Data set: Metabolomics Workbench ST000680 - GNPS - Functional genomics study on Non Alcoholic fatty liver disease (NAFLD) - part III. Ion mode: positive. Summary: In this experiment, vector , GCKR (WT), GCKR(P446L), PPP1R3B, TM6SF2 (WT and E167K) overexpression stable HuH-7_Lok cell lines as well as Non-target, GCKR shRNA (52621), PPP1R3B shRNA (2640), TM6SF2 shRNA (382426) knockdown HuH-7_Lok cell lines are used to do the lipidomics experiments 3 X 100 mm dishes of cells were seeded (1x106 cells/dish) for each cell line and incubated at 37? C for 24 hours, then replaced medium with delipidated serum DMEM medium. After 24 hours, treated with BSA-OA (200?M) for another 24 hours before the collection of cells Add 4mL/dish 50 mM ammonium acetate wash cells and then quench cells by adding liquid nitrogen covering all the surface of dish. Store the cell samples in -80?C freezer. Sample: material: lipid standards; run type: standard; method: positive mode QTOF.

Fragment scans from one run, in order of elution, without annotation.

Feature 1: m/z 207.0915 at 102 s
strong (>30%): 64.9782 149.0937 151.0327 163.0347
medium (5-30%): 95.0848

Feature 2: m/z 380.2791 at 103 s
strong (>30%): 102.1279
medium (5-30%): 251.0443 345.1865 380.2772
weak (<5%): 60.0832 149.0204 195.1194 205.0845 213.9737 363.2901 363.3205

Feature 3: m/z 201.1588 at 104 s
strong (>30%): 98.9750 99.9783 139.9998 142.0430 159.9698 201.1610
medium (5-30%): 59.9333 67.0564 75.0563 84.0826 100.0418 118.9460 141.0142
weak (<5%): 88.1154 100.9556

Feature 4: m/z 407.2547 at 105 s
strong (>30%): 155.0080 301.1384 407.2525
medium (5-30%): 87.0541 129.1060 253.2453 284.9156 388.9058
weak (<5%): 59.0634 60.0683 97.1017 98.9792 129.0992 356.0715 372.2280

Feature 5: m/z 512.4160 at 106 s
strong (>30%): 184.0725 185.0747 186.0754 512.4117
medium (5-30%): 177.1107 327.1992 327.2928 494.3508 495.3829
weak (<5%): 89.0604 104.1055 124.9983 133.0834 329.3124 452.2585 495.4046

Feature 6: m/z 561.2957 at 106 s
strong (>30%): 561.3029
medium (5-30%): 59.0612
weak (<5%): 59.0685 283.2187 460.1659 460.1916 526.9250

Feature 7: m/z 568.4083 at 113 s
strong (>30%): 510.3552
medium (5-30%): 184.0727 492.3446 568.4075

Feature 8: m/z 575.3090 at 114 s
strong (>30%): 575.3130
medium (5-30%): 59.0625 149.0225 150.0266 205.0836 206.0892 279.1593 280.1630
weak (<5%): 296.1799 297.1254 297.1938 297.2268 297.2460 301.1288 451.2115 473.2587 474.2812 493.3460 517.3842 532.3404 533.3488 573.4952

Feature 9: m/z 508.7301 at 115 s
strong (>30%): 184.0738 230.2477 492.3509
medium (5-30%): 88.1123 184.0596 473.3230 492.3244
weak (<5%): 59.0598

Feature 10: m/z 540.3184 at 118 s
strong (>30%): 540.3229
medium (5-30%): 203.0066 262.0782 473.2668 532.3367
weak (<5%): 104.1027 104.1115 224.0600 262.0967 327.2128 523.4248

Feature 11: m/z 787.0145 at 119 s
strong (>30%): 532.3365
medium (5-30%): 473.2623 787.0127

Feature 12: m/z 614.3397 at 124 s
strong (>30%): 473.2603 532.3392 614.3380
medium (5-30%): 451.2194 554.3233
weak (<5%): 104.1067 335.1296 336.1321 597.4324 597.4517
